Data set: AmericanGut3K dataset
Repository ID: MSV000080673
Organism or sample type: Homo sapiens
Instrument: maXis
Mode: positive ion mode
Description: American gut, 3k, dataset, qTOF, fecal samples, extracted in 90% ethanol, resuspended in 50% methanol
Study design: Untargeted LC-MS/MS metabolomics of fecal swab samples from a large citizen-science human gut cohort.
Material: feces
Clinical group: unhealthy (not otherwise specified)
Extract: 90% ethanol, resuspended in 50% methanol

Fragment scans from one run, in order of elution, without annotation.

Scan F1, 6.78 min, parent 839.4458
839.4453:100 | 837.4571:36 | 837.2133:7 | 836.4962:5 | 835.5151:7 | 780.4271:8 | 779.4178:17 | 777.4308:7 | 659.3691:8 | 658.4104:5 | 599.3593:14 | 597.3752:5 | 540.3405:5 | 539.3392:14 | 309.1903:5 | 247.2176:5 | 199.1529:4 | 87.0412:10

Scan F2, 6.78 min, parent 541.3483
541.3464:100 | 539.3723:7 | 538.8749:16 | 530.8523:13 | 530.3475:6 | 523.2648:5 | 439.7606:5 | 439.2429:7 | 272.2693:5 | 271.2635:7 | 243.1525:8 | 221.1381:7 | 210.1128:7 | 199.1244:6 | 188.0977:5 | 166.0905:7 | 133.0841:10 | 89.0581:16

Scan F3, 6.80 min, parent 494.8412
494.8368:23 | 493.3142:50 | 486.8318:27 | 486.3326:26 | 484.8561:26 | 483.8497:28 | 435.2766:37 | 396.2387:26 | 384.7367:32 | 375.2481:85 | 188.1046:32 | 177.1127:63 | 155.1004:26 | 144.0767:34 | 133.0843:100 | 102.0674:26 | 89.0582:95 | 85.1026:49

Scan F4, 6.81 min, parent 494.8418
493.3135:51 | 486.8287:16 | 486.3280:30 | 436.2805:16 | 435.2672:46 | 395.2323:38 | 384.2295:15 | 375.2462:29 | 232.1285:15 | 221.1426:16 | 199.1310:22 | 188.1014:28 | 183.2079:20 | 177.1103:23 | 155.0985:27 | 133.0858:100 | 89.0581:61 | 85.1012:17

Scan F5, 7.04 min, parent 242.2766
240.7585:94 | 240.0581:100 | 226.9436:68 | 223.1977:81 | 206.8688:55 | 201.1819:77 | 187.1468:58 | 186.2184:87 | 162.1386:94 | 160.0640:52 | 137.0979:58 | 128.1426:74 | 85.0995:77

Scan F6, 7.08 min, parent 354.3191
336.1466:15 | 332.3133:25 | 331.3024:100 | 313.2868:33 | 251.2700:18 | 249.2607:13 | 226.9643:17 | 183.1110:16 | 163.1138:26 | 161.1012:19 | 149.0938:16 | 131.0881:37 | 117.0715:51 | 106.0888:24 | 99.0578:17 | 95.0315:16 | 89.0417:14 | 81.0665:13

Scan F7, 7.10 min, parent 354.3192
339.2935:18 | 333.2969:20 | 332.3266:18 | 331.2942:100 | 313.2455:41 | 308.8946:26 | 296.2811:20 | 231.1480:19 | 227.8752:18 | 218.1216:19 | 209.1398:18 | 200.2076:20 | 145.1026:49 | 129.0719:20 | 123.1176:23 | 100.0656:20 | 77.0060:36 | 75.0237:23

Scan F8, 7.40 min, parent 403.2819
403.2821:100 | 401.3387:20 | 388.2812:4 | 384.3307:4 | 381.1629:3 | 371.2030:4 | 312.0563:3 | 296.2880:3 | 261.0829:5 | 248.2017:3 | 178.9489:4 | 171.1410:4 | 166.0394:4 | 163.0953:4 | 131.0893:4 | 122.1010:3 | 109.0632:7 | 81.0673:4

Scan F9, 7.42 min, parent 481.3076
481.3127:100 | 479.3335:21 | 469.5751:10 | 427.2910:9 | 304.2448:12 | 283.2603:50 | 265.1641:9 | 254.1417:10 | 232.1315:14 | 185.0952:9 | 177.1109:18 | 173.1152:9 | 166.0816:9 | 165.1714:10 | 133.0827:52 | 90.0614:17 | 89.0557:38 | 85.1033:12

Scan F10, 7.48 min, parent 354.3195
354.3199:74 | 350.3157:7 | 332.2989:26 | 331.3030:100 | 314.2997:16 | 313.2851:17 | 295.2790:11 | 294.2810:8 | 192.1843:14 | 136.0889:9 | 129.0683:8 | 97.0990:7 | 95.0889:9 | 95.0191:7 | 83.0856:8 | 80.9968:8 | 77.0044:19 | 75.0254:21

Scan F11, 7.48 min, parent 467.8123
467.8184:100 | 447.2678:51 | 283.2625:51 | 277.2552:38 | 275.2217:68 | 239.1559:39 | 214.2336:42 | 210.1118:45 | 194.9420:50 | 194.1146:43 | 189.1623:46 | 188.1000:39 | 175.1360:39 | 155.0977:92 | 117.0920:47 | 99.0801:38 | 83.0863:39 | 76.0985:43

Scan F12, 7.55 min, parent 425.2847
425.2880:100 | 423.7839:13 | 423.2931:7 | 412.3156:8 | 357.2822:7 | 228.1904:9 | 219.1369:7 | 205.1895:12 | 177.1127:13 | 173.1394:7 | 165.0913:7 | 151.0712:13 | 146.1038:10 | 133.0854:8 | 128.0719:8 | 127.1462:6 | 117.0913:12 | 85.0998:7

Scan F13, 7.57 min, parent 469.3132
469.3108:100 | 467.5384:3 | 467.3674:4 | 466.5287:10 | 466.3720:3 | 422.3456:4 | 421.3543:8 | 394.9762:3 | 304.8117:3 | 298.9169:3 | 238.0274:4 | 231.0805:3 | 207.1242:3 | 198.0113:3 | 194.1266:4 | 183.1247:3 | 123.1185:6 | 99.0778:4

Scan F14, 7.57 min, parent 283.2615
263.2324:52 | 247.2382:82 | 242.2944:97 | 241.9846:73 | 235.2028:73 | 231.9027:64 | 198.8876:91 | 182.8785:94 | 169.0874:88 | 163.1441:52 | 141.0884:55 | 133.0847:70 | 130.0836:70 | 113.1289:88 | 95.0852:100 | 81.0700:73

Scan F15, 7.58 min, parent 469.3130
469.3103:100 | 466.5363:4 | 466.2202:3 | 424.3205:5 | 379.3126:3 | 338.2789:3 | 329.3212:4 | 315.8071:3 | 296.2193:3 | 284.2619:3 | 239.1255:3 | 239.0617:4 | 220.1269:4 | 182.1126:4 | 137.1289:3 | 133.0889:4 | 116.0703:4 | 107.0859:3

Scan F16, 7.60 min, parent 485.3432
485.3479:100 | 483.4060:8 | 482.3948:14 | 469.2699:4 | 465.3879:5 | 427.3349:4 | 329.1600:8 | 328.1490:8 | 258.1516:4 | 229.1939:4 | 206.1197:7 | 187.0532:6 | 176.1367:6 | 140.1431:4 | 87.0795:4

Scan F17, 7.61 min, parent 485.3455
485.3417:100 | 483.4019:6 | 483.3588:3 | 483.3293:5 | 482.3942:16 | 407.0078:4 | 398.6688:4 | 314.2360:4 | 273.2409:4 | 267.1666:3 | 206.1113:5 | 194.9393:4 | 194.1073:4 | 187.0900:4 | 135.0920:3 | 117.0891:5 | 115.0699:3 | 89.0573:3

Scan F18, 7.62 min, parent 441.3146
441.3173:100 | 439.5060:8 | 439.3276:13 | 439.2166:6 | 438.4987:6 | 438.2980:4 | 427.2607:6 | 423.1999:4 | 379.1984:7 | 336.3257:5 | 329.1744:5 | 265.2438:5 | 214.1668:6 | 207.2116:6 | 199.1736:4 | 131.0285:6 | 122.1011:5 | 87.0427:12

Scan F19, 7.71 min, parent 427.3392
427.3383:100 | 425.3698:2 | 425.2663:1 | 425.0434:1 | 407.3364:1 | 397.3574:1 | 388.1322:1 | 363.1470:2 | 314.1404:1 | 293.2820:1 | 261.1268:1 | 253.1954:2 | 249.2287:1 | 221.1182:2 | 203.1839:1 | 166.0869:11 | 165.0880:1 | 120.0819:4

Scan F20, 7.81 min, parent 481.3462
481.3492:100 | 465.4006:10 | 465.1340:9 | 463.2397:9 | 453.3235:9 | 357.7438:8 | 357.2590:8 | 354.9561:10 | 276.1927:8 | 266.2556:8 | 206.1203:17 | 194.1206:12 | 132.1071:14 | 117.0904:8 | 111.0788:9 | 107.0693:8 | 89.0575:18 | 87.0389:25

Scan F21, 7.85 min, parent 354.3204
354.3168:46 | 351.3268:6 | 332.3080:14 | 331.2999:100 | 314.2658:6 | 313.2859:14 | 312.1681:6 | 310.3109:8 | 295.2743:8 | 189.1623:6 | 189.1384:5 | 147.0822:8 | 131.0906:10 | 122.0763:7 | 103.0552:6 | 99.0631:11 | 95.0146:7 | 83.0842:6

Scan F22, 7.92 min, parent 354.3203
354.3190:27 | 349.3152:11 | 332.3154:14 | 331.3019:100 | 313.2885:32 | 301.2522:7 | 293.2762:8 | 131.0888:26 | 117.0690:8 | 113.0278:7 | 110.0688:7 | 99.0610:14 | 95.0149:15 | 89.0429:10 | 87.0290:8 | 77.0053:13 | 75.0424:8 | 75.0247:24

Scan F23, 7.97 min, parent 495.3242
495.3201:68 | 483.7650:11 | 477.4198:9 | 355.2480:11 | 312.3040:42 | 311.2953:100 | 263.1477:9 | 203.0873:8 | 178.0706:9 | 176.0970:12 | 155.0954:11 | 137.1292:8 | 136.1197:11 | 108.8549:14 | 107.0707:10 | 95.0867:11 | 90.0606:11 | 89.0573:33

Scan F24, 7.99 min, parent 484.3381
482.4013:100 | 482.2282:8 | 466.3972:8 | 336.3214:7 | 312.2977:18 | 311.2982:28 | 231.1944:19 | 214.1514:8 | 193.1975:6 | 185.1315:8 | 175.1357:10 | 173.1460:11 | 167.0902:6 | 157.1210:7 | 115.1094:8 | 111.1053:11 | 87.0460:8 | 81.0292:13

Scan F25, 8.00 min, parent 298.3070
296.2898:7 | 257.2516:15 | 256.2630:100 | 256.2217:12 | 251.0741:9 | 88.0727:16

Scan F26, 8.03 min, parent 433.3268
431.4402:6 | 431.2920:9 | 431.2626:6 | 271.2174:6 | 268.1728:7 | 267.1032:12 | 265.2491:11 | 214.9897:8 | 197.0119:15 | 179.0067:6 | 171.1466:5 | 166.0774:6 | 163.1560:9 | 151.0774:6 | 134.1018:9 | 116.9943:6 | 98.9828:100 | 86.1009:7

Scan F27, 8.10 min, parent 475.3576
473.3137:7 | 473.2760:5 | 472.3354:12 | 419.2193:11 | 363.1184:10 | 358.2389:9 | 312.2960:11 | 311.2925:100 | 203.1307:7 | 191.0919:9 | 138.1010:9 | 135.1142:7 | 107.0840:8 | 98.9837:9 | 85.0975:8

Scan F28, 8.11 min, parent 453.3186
453.3219:100 | 451.8040:5 | 436.3474:6 | 413.2153:4 | 395.3178:5 | 389.3810:5 | 337.2145:5 | 243.1246:4 | 184.1725:4 | 98.9829:23

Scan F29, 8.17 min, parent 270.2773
270.2764:100 | 252.2663:5 | 252.2392:6 | 251.0335:4 | 230.2444:5 | 229.1363:5 | 149.1285:4 | 126.9478:3 | 97.1017:6 | 84.0861:5 | 83.0870:4

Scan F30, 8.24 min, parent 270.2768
270.2805:100 | 252.2658:3 | 233.1892:6 | 228.2356:3 | 228.2008:3 | 208.1748:4 | 204.8865:5 | 124.0818:5 | 85.0980:4 | 84.0774:4

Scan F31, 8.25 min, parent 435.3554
433.3554:3 | 433.2845:5 | 317.0908:3 | 311.2960:16 | 250.0449:3 | 229.0016:3 | 213.0031:3 | 196.9873:5 | 194.9941:12 | 180.9800:3 | 164.9796:3 | 163.1142:5 | 161.0859:3 | 151.0960:4 | 116.9923:15 | 98.9830:100 | 98.9264:4 | 85.1008:3

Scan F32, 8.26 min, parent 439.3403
439.3383:100 | 437.5268:1 | 437.3282:2 | 437.2409:3 | 437.1887:2 | 436.7782:1 | 423.3553:1 | 135.0820:2 | 98.9812:2 | 82.0731:2 | 81.0675:2

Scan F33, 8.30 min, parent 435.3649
433.2923:21 | 375.1764:6 | 311.3093:5 | 267.1761:6 | 229.0003:5 | 214.9791:6 | 213.0028:4 | 202.9741:5 | 197.0141:15 | 196.9927:9 | 195.1235:6 | 194.9948:7 | 181.9791:5 | 179.0053:5 | 129.1062:6 | 113.0568:5 | 98.9824:100 | 91.0725:6

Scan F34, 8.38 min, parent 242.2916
127.1451:100 | 85.1010:64

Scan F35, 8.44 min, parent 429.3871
427.3488:10 | 427.3026:24 | 412.3653:4 | 411.3880:11 | 394.3761:4 | 393.3708:9 | 268.2389:3 | 267.2722:7 | 239.1796:3 | 213.0070:6 | 203.1078:5 | 195.1222:4 | 135.0783:3 | 127.1087:16 | 109.0999:100 | 85.0981:4 | 83.0841:3 | 81.0680:6

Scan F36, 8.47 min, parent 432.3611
432.3580:22 | 429.2817:12 | 215.0268:12 | 214.9889:11 | 210.9839:10 | 198.0149:15 | 197.0091:19 | 191.1055:31 | 190.0616:10 | 176.0849:14 | 165.9856:11 | 165.0922:14 | 164.0834:11 | 152.0792:9 | 110.1016:14 | 109.0995:25 | 98.9835:100 | 83.0869:11

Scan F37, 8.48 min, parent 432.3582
432.3538:11 | 430.2857:14 | 335.2292:7 | 228.9960:11 | 228.1397:8 | 213.0072:10 | 210.9949:7 | 197.0144:12 | 194.9972:11 | 191.1058:16 | 178.9945:11 | 164.0834:10 | 150.0246:7 | 145.1182:7 | 116.9932:28 | 109.1005:12 | 98.9820:100 | 97.0993:11

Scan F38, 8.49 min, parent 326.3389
326.3413:100 | 324.3251:12 | 308.1080:8 | 289.1885:11 | 284.2900:48 | 236.2423:7 | 193.0029:6 | 185.1316:6 | 182.1956:7 | 179.0994:9 | 125.0650:6 | 117.0908:5 | 116.0673:10 | 84.0774:6

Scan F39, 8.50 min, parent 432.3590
432.3531:22 | 297.1050:8 | 232.0337:6 | 231.0236:7 | 229.9999:13 | 229.0005:7 | 216.9785:9 | 213.0052:9 | 199.8667:6 | 199.0097:7 | 191.1063:17 | 189.0882:13 | 188.0722:7 | 164.0862:26 | 152.0844:12 | 116.9920:6 | 111.1221:10 | 98.9828:100

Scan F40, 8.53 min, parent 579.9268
577.5186:61 | 577.4606:59 | 571.4320:61 | 559.4702:86 | 379.2692:69 | 322.2219:65 | 291.2315:53 | 251.1952:59 | 243.1831:100 | 225.8201:73 | 215.1593:73 | 214.1544:84 | 203.1279:65 | 177.1123:57 | 162.9025:57 | 133.0904:69 | 85.0973:53 | 81.0300:57

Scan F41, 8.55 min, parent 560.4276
558.4423:29 | 557.4366:72 | 515.3202:14 | 291.2181:11 | 275.2212:10 | 244.1418:9 | 233.1753:38 | 175.1332:48 | 173.1527:29 | 144.0982:24 | 137.1059:15 | 117.0889:100 | 116.1089:8 | 115.1108:50 | 112.1239:8 | 109.0791:10 | 87.0420:19 | 81.0291:11

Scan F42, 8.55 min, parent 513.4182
513.4134:100 | 511.3586:71 | 511.2017:7 | 510.5367:9 | 510.3247:12 | 469.3139:7 | 451.3610:6 | 283.2677:20 | 256.2731:17 | 252.1826:7 | 234.1793:10 | 233.1788:6 | 231.0729:6 | 228.1567:6 | 195.1333:7 | 175.1313:14 | 117.0873:26 | 108.0819:8

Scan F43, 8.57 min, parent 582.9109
580.5485:88 | 579.4205:44 | 570.8690:67 | 563.3789:95 | 558.0135:100 | 478.9892:42 | 446.2556:55 | 348.2398:42 | 339.2207:42 | 289.2400:59 | 273.8141:45 | 199.0859:48 | 174.1549:48 | 103.0396:44 | 101.0990:58 | 89.0605:59 | 87.0451:64 | 86.1036:55

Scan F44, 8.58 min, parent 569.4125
566.4059:59 | 427.2970:34 | 328.3376:27 | 289.2398:35 | 282.2798:44 | 243.1843:30 | 231.2006:28 | 200.1224:27 | 200.0338:31 | 185.1333:28 | 185.0916:32 | 175.1333:55 | 173.1525:63 | 157.1222:34 | 131.0981:30 | 125.0542:34 | 117.0903:38 | 115.1092:100

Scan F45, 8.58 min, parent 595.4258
593.5958:64 | 592.3727:11 | 554.2739:9 | 351.3101:11 | 329.6616:8 | 327.3347:32 | 311.3138:62 | 310.3110:100 | 309.3281:44 | 291.2154:10 | 290.2166:9 | 265.0844:9 | 234.1837:7 | 233.1736:11 | 175.1307:13 | 166.1260:8 | 157.1223:18 | 117.0902:24

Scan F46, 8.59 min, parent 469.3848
469.3849:100 | 467.5364:32 | 467.4839:7 | 467.3923:12 | 467.3336:11 | 467.2632:17 | 466.5376:43 | 466.4894:16 | 465.7910:8 | 433.3020:7 | 423.3112:7 | 303.8230:6 | 293.1210:14 | 285.1733:7 | 194.1199:10 | 137.0940:9 | 121.0997:8 | 87.0423:8

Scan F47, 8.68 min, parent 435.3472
433.2958:13 | 365.1967:3 | 349.2625:3 | 305.0476:2 | 267.1625:3 | 228.9973:4 | 213.0039:5 | 210.9907:2 | 198.9887:3 | 197.0189:4 | 196.9749:4 | 194.9939:2 | 180.9801:2 | 118.9981:2 | 116.9956:5 | 107.0797:2 | 98.9833:100 | 80.9708:2

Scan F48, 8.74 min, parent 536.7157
517.4205:8 | 429.2723:9 | 372.1139:8 | 370.9286:7 | 339.3274:18 | 331.2035:7 | 313.1912:8 | 299.3062:26 | 283.2799:30 | 282.2776:100 | 281.2986:14 | 244.1633:7 | 233.1721:25 | 215.1425:7 | 186.1265:16 | 175.1314:30 | 166.1265:8 | 117.0913:36

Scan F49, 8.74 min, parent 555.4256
555.4224:100 | 553.8525:6 | 553.3412:8 | 513.2896:6 | 501.5431:7 | 417.3757:7 | 402.6796:6 | 349.2618:6 | 319.7938:5 | 283.2497:7 | 269.2739:6 | 257.1992:6 | 190.9033:6 | 185.1342:7 | 146.1174:7 | 109.0968:6 | 101.0953:6 | 89.0574:9

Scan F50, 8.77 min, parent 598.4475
598.4529:29 | 272.2001:24 | 244.1760:16 | 243.1746:19 | 233.1778:25 | 215.1531:25 | 214.1534:43 | 203.1641:31 | 185.1325:38 | 175.1295:20 | 174.1578:20 | 173.1507:58 | 117.0902:52 | 115.1115:100 | 101.0946:15 | 99.0783:16 | 87.0434:18 | 81.0293:15

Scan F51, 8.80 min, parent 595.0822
592.4504:15 | 338.3412:19 | 327.3369:15 | 311.3193:33 | 310.3105:100 | 309.3294:25 | 292.2205:15 | 270.2731:11 | 261.1703:15 | 205.1064:14 | 166.1297:16 | 157.1216:16 | 151.1456:11 | 119.0951:11 | 117.0896:45 | 117.0543:60 | 116.0645:11 | 87.0415:16

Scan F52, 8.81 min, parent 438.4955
436.4808:6 | 421.3535:5 | 417.2747:6 | 381.1597:6 | 290.2483:4 | 281.2422:4 | 267.1578:6 | 237.9597:4 | 197.9848:4 | 146.0311:6 | 141.1268:5 | 139.1472:5 | 117.0939:7 | 116.9918:18 | 113.1386:9 | 100.9881:4 | 98.9827:100 | 86.1042:6

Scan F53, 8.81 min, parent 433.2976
433.2984:38 | 431.2473:5 | 283.0813:6 | 267.0905:5 | 232.9938:6 | 229.0025:10 | 216.9956:4 | 213.0025:7 | 210.9926:3 | 199.0131:4 | 198.9899:8 | 197.0100:22 | 194.9927:5 | 178.9974:5 | 167.0756:5 | 149.1315:4 | 116.9947:14 | 98.9830:100

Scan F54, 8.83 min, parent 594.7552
433.2931:9 | 339.3392:10 | 327.3351:22 | 316.2120:9 | 311.3099:15 | 310.3104:100 | 287.2155:13 | 282.0362:9 | 246.1544:9 | 233.1742:22 | 232.1620:10 | 186.0981:11 | 175.1330:32 | 115.0763:8 | 104.0748:10 | 102.0613:9 | 99.0775:8 | 86.0584:18

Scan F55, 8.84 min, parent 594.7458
591.3979:12 | 357.2772:14 | 327.3419:24 | 310.3083:100 | 277.2187:11 | 233.1746:27 | 227.1374:10 | 215.1432:10 | 188.1322:11 | 186.1280:27 | 186.1075:18 | 182.1377:12 | 175.1328:31 | 144.1001:12 | 117.0898:51 | 117.0567:18 | 99.0855:19 | 87.0445:19

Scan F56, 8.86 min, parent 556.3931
554.4310:17 | 554.3572:10 | 553.8494:12 | 460.9465:13 | 360.2494:18 | 292.9284:14 | 291.2168:10 | 273.1859:21 | 272.2700:12 | 271.1588:10 | 233.2029:12 | 215.1455:12 | 186.1229:30 | 175.1321:29 | 157.1022:11 | 146.1104:10 | 117.0901:100 | 81.0299:13

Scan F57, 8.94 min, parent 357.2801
355.3875:50 | 355.2516:58 | 355.1748:53 | 338.3443:88 | 310.3085:67 | 276.2005:47 | 275.2076:47 | 247.1608:68 | 235.1683:75 | 201.1624:60 | 175.1138:47 | 163.1472:52 | 133.1035:57 | 121.1016:100 | 111.1151:45 | 107.0835:78 | 101.0590:48 | 81.0676:48

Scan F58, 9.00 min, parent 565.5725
565.5670:100 | 563.3402:12 | 562.3248:14 | 331.2087:15 | 327.3397:16 | 311.3137:24 | 310.3100:35 | 299.3042:18 | 282.2780:60 | 281.2909:12 | 252.7502:11 | 233.1751:13 | 215.1445:13 | 186.1237:14 | 175.1331:21 | 166.1226:11 | 117.0887:35 | 81.0323:16

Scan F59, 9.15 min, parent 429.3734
429.3755:59 | 427.3040:100 | 388.0321:11 | 354.3391:9 | 337.3084:10 | 269.2342:9 | 223.2148:10 | 221.1165:9 | 206.1206:9 | 193.1217:11 | 189.0922:13 | 179.1112:17 | 177.0901:15 | 177.0604:12 | 165.0907:21 | 163.1107:10 | 138.0625:13 | 137.0914:11

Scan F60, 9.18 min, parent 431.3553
429.3776:17 | 429.2878:12 | 411.3656:5 | 331.7652:3 | 267.1700:7 | 247.0180:4 | 219.1686:4 | 203.1035:4 | 177.0889:6 | 174.1378:4 | 167.0694:11 | 166.0975:4 | 165.0881:5 | 121.1004:3 | 116.9933:6 | 98.9830:100 | 81.0698:5 | 80.9737:8

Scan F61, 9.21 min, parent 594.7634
418.2822:19 | 327.3356:24 | 310.3112:100 | 302.2099:20 | 272.1538:17 | 260.1976:22 | 235.1774:18 | 233.1774:46 | 203.1057:17 | 195.1527:16 | 179.0709:16 | 175.1299:48 | 159.1282:18 | 125.0955:16 | 117.0903:96 | 115.0731:28 | 87.0433:44 | 81.0321:31

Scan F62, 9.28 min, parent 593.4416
591.3616:15 | 590.0627:17 | 465.3431:13 | 327.3344:14 | 311.3196:21 | 310.3111:29 | 291.2173:17 | 244.1639:16 | 233.1722:15 | 215.1447:39 | 186.1242:30 | 175.1310:95 | 166.1404:15 | 157.0977:19 | 133.0829:17 | 117.0901:100 | 99.0775:20 | 97.0643:18

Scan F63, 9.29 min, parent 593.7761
590.3940:16 | 330.1985:11 | 329.6655:14 | 311.3082:17 | 310.3095:100 | 264.1868:11 | 262.1968:31 | 234.1805:11 | 233.1755:22 | 215.1393:13 | 195.1483:15 | 175.1290:44 | 166.1228:13 | 118.1008:11 | 117.0882:76 | 115.0749:13 | 99.0816:27 | 87.0423:32

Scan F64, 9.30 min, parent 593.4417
509.2968:13 | 471.2744:15 | 331.2231:15 | 311.3166:21 | 310.3086:63 | 309.3282:20 | 291.2144:21 | 255.1436:17 | 233.1723:18 | 221.1574:13 | 215.1433:31 | 186.1249:43 | 175.1319:57 | 118.0922:23 | 117.0883:100 | 115.0734:14 | 87.0435:15 | 81.0322:17

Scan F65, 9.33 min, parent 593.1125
589.5517:27 | 535.2755:12 | 465.3315:13 | 327.3372:12 | 311.3042:26 | 310.3092:68 | 291.2114:12 | 233.1779:65 | 215.1461:40 | 186.1217:54 | 176.1394:12 | 175.1336:66 | 157.1234:21 | 117.0900:100 | 115.0770:20 | 101.0969:19 | 99.0763:19 | 87.0457:21

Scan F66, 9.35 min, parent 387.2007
387.1988:100 | 385.3293:6 | 385.2537:21 | 371.2561:5 | 351.1229:3 | 341.1931:6 | 339.3615:15 | 339.3325:6 | 327.1883:4 | 304.3152:5 | 226.2159:7 | 216.1745:5 | 143.1233:6 | 121.0995:4

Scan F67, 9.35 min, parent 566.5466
563.3322:1 | 364.2679:1 | 328.3394:2 | 327.3350:15 | 312.3193:2 | 311.3133:25 | 310.3105:100 | 309.3261:13 | 300.3092:4 | 299.3048:21 | 284.2899:2 | 283.2839:19 | 282.2791:89 | 281.2946:18 | 175.1507:1

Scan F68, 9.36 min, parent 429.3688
429.3721:82 | 427.3477:22 | 427.3056:100 | 409.3605:5 | 401.0763:6 | 383.3396:6 | 324.0441:7 | 310.3853:8 | 203.1383:7 | 175.1119:7 | 175.0741:5 | 173.1313:6 | 167.0676:22 | 166.0917:10 | 165.0869:27 | 165.0508:5 | 161.0611:5 | 137.0927:10

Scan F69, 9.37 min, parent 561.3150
561.3199:38 | 559.5154:4 | 559.3772:31 | 517.2936:4 | 515.3250:4 | 327.3362:22 | 311.3091:11 | 310.3097:99 | 309.3270:19 | 299.3004:10 | 283.2824:8 | 282.2784:100 | 281.2943:16 | 175.1308:4 | 163.1716:5 | 146.1137:6 | 129.0803:4 | 124.0867:15

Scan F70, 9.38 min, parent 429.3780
427.3041:100 | 355.2989:12 | 290.2043:11 | 289.2189:11 | 268.1397:12 | 229.1935:8 | 216.1201:11 | 181.0859:9 | 176.0846:9 | 167.0703:15 | 166.0907:18 | 165.0957:11 | 161.0586:12 | 159.0859:9 | 151.0738:18 | 126.0943:12 | 95.0836:9 | 85.0994:16

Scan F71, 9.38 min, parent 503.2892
503.2845:100 | 501.5077:5 | 501.4042:9 | 501.3351:6 | 500.5184:6 | 500.3537:7 | 485.3637:5 | 457.2878:7 | 295.2040:6 | 277.0267:8 | 266.2858:9 | 246.8361:7 | 147.1088:6 | 139.0748:5 | 115.0753:6 | 108.0906:10 | 98.9819:13 | 82.0159:5

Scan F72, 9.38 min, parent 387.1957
387.2010:100 | 385.3458:33 | 385.3058:19 | 385.2465:49 | 384.3050:7 | 367.3415:7 | 305.1322:8 | 251.1273:9 | 225.0433:9 | 222.1165:10 | 198.0952:9 | 194.1627:6 | 185.1491:9 | 111.0042:8 | 110.0621:7 | 109.0641:8 | 100.0749:13 | 97.0623:10

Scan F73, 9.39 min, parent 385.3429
385.3449:100 | 383.4409:9 | 383.2791:15 | 383.2390:7 | 382.4536:6 | 339.3364:15 | 338.3397:61 | 323.1723:6 | 315.2326:8 | 294.9339:10 | 227.2158:9 | 223.1357:7 | 187.1467:6 | 163.1490:7 | 142.1187:7 | 109.0618:27 | 97.0645:11 | 83.0472:8

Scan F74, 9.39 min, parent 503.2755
503.2830:100 | 501.3575:14 | 501.2935:5 | 458.2834:11 | 457.2746:9 | 422.3986:10 | 415.2039:5 | 411.2744:5 | 344.9827:6 | 171.0057:6 | 141.1625:6
